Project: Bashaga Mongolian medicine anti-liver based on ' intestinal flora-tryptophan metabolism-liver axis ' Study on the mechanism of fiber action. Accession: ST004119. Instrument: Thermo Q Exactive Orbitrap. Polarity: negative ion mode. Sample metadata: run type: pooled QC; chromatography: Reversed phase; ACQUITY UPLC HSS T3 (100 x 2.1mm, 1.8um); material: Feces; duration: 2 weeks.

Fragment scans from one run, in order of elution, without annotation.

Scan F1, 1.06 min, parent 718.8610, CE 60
mzs = [61.987,86.116,102.987,118.965,130.982,279.793,312.292,547.775,606.139]
intensities = [26,24,100,28,24,27,26,29,26]

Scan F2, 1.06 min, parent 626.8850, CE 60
mzs = [102.987,106.055,123.021,192.104,306.037,307.216]
intensities = [100,21,22,20,26,24]

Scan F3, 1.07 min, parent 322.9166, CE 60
mzs = [61.987,92.340]
intensities = [100,3]

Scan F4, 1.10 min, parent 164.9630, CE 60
mzs = [61.987,96.959,136.939,147.892]
intensities = [100,36,30,20]

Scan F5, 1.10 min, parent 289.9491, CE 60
mzs = [61.987,102.987,118.965]
intensities = [100,7,11]

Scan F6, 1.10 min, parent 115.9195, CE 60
mzs = [99.924,102.987,115.919]
intensities = [100,11,3]

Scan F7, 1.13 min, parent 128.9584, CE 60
mzs = [53.022,61.987,65.165,65.501,92.343]
intensities = [2,100,2,2,10]

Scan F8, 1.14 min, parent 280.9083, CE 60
mzs = [61.987,99.995,125.900,142.071,184.233]
intensities = [100,16,14,15,15]

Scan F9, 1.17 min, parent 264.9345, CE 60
mzs = [61.987,67.047,78.938,132.142]
intensities = [100,53,66,61]

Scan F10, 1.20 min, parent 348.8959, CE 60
mzs = [61.987,65.017,74.033,165.949,182.015,203.109,226.197,272.280,302.675,343.827]
intensities = [100,74,88,98,81,87,86,90,93,90]

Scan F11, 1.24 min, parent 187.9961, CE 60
mzs = [61.987,74.941,87.049,87.924,141.867,143.865,170.045]
intensities = [100,3,4,4,15,4,4]

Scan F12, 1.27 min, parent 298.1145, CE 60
mzs = [78.958,79.956,86.870,183.824,288.836]
intensities = [100,32,25,27,31]

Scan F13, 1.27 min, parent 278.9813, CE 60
mzs = [52.536,55.942,65.270,66.413,67.011,69.264,71.532,92.341,92.346,97.776,129.292,161.789,172.578]
intensities = [22,20,25,25,25,25,27,100,28,26,26,25,27]

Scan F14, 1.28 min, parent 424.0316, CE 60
mzs = [56.111,61.998,78.069,83.130,297.559,408.675]
intensities = [80,81,85,97,99,100]

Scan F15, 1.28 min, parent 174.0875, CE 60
mzs = [59.914,83.060,112.002,131.081]
intensities = [6,8,6,100]

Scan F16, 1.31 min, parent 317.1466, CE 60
mzs = [79.956,84.909,112.051,121.869,213.261]
intensities = [100,23,22,22,23]

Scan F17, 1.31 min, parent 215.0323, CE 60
mzs = [59.041,78.958,80.927,184.029]
intensities = [39,100,41,48]

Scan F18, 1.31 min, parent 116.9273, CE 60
mzs = [99.924,100.924,116.927]
intensities = [100,8,13]

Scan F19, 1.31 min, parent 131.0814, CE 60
mzs = [51.913,55.944,72.904,110.885,131.081]
intensities = [53,52,63,60,100]

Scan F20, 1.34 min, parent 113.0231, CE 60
mzs = [55.017,57.033,68.963,75.031,84.020,85.028]
intensities = [100,42,19,21,28,19]

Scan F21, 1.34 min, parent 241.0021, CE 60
mzs = [61.987,78.957,79.956,80.964,91.081,125.872,194.788,200.013]
intensities = [5,23,59,100,5,6,6,6]

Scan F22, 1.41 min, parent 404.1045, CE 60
mzs = [61.987]
intensities = [100]

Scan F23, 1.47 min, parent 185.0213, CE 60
mzs = [78.958,110.984]
intensities = [100,4]

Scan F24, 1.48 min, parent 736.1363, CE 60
mzs = [71.012,74.881,79.956,87.924,103.919,105.934,114.947,123.945,242.056,253.132,294.910,409.309]
intensities = [38,9,10,100,34,11,38,41,9,8,10,9]

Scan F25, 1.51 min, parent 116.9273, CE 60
mzs = [99.924,100.925,116.927]
intensities = [100,9,16]

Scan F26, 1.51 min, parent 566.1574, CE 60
mzs = [61.987]
intensities = [100]

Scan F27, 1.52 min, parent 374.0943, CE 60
mzs = [61.987]
intensities = [100]

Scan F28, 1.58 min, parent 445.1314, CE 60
mzs = [50.973,51.911,61.987,68.926,121.144,127.957,210.751]
intensities = [3,3,100,3,3,3,4]

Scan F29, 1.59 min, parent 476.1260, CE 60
mzs = [52.271,54.473,56.521,60.257,61.987,73.392,92.340,92.346,158.448,292.380]
intensities = [5,5,5,5,100,7,14,12,7,6]

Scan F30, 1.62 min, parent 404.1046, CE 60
mzs = [61.987]
intensities = [100]

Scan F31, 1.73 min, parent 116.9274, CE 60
mzs = [99.924,100.925,116.927]
intensities = [100,10,14]

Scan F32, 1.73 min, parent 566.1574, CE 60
mzs = [61.987,74.902,190.164,208.811,263.286,371.866]
intensities = [100,6,7,7,7,7]

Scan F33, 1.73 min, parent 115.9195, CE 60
mzs = [99.924]
intensities = [100]

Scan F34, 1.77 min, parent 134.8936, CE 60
mzs = [52.182,57.669,64.763,72.846,74.091,92.340]
intensities = [71,76,69,86,74,100]

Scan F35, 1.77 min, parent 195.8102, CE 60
mzs = [61.987,103.919,104.919]
intensities = [20,100,2]

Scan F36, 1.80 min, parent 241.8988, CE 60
mzs = [61.987,103.919]
intensities = [19,100]

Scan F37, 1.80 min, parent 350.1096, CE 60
mzs = [87.007,87.924,99.924,176.881,196.946,219.010,260.131]
intensities = [100,94,81,81,71,70,80]

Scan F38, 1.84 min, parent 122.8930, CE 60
mzs = [51.144,56.945,75.155,75.829,87.924,88.439,93.591,104.396,111.324]
intensities = [15,15,18,18,100,20,18,21,19]

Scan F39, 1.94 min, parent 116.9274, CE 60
mzs = [99.924,100.924,116.927]
intensities = [100,8,14]

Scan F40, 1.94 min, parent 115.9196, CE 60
mzs = [97.930,99.924]
intensities = [3,100]

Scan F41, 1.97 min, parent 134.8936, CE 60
mzs = [50.944,56.831,62.763,88.834,92.343,105.547]
intensities = [46,38,34,48,100,49]

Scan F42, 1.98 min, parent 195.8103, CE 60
mzs = [61.987,103.919]
intensities = [20,100]

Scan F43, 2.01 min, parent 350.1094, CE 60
mzs = [50.254,51.108,61.277,69.391,73.548,76.198,95.516,99.924,108.825,287.681]
intensities = [40,35,44,39,41,45,44,100,49,44]

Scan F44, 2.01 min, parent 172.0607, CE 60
mzs = [92.342,99.924,110.395]
intensities = [43,100,19]

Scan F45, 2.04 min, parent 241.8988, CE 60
mzs = [61.987,103.919]
intensities = [20,100]

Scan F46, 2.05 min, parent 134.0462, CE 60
mzs = [53.896,53.908,88.061,92.024,107.035,134.046]
intensities = [7,7,10,42,100,82]

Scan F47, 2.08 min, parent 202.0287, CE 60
mzs = [53.510,54.111,64.332,73.872,79.956,80.964,82.172,92.343,110.561,124.561,154.573,196.603,197.337]
intensities = [3,2,3,3,100,18,3,4,3,3,3,3,4]

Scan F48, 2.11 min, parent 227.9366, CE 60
mzs = [61.987,75.334,80.486,89.824,90.181,92.343,99.924,140.000]
intensities = [25,23,27,26,26,55,100,25]

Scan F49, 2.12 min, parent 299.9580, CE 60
mzs = [51.549,53.161,56.345,120.189,138.899,171.184,171.506,289.804]
intensities = [87,73,73,97,92,98,100,91]

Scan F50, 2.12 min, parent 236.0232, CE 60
mzs = [61.987,70.999,72.881,79.956,80.964]
intensities = [19,11,17,60,100]

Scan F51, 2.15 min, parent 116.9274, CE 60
mzs = [92.342,99.924,100.924,116.927]
intensities = [2,100,8,15]
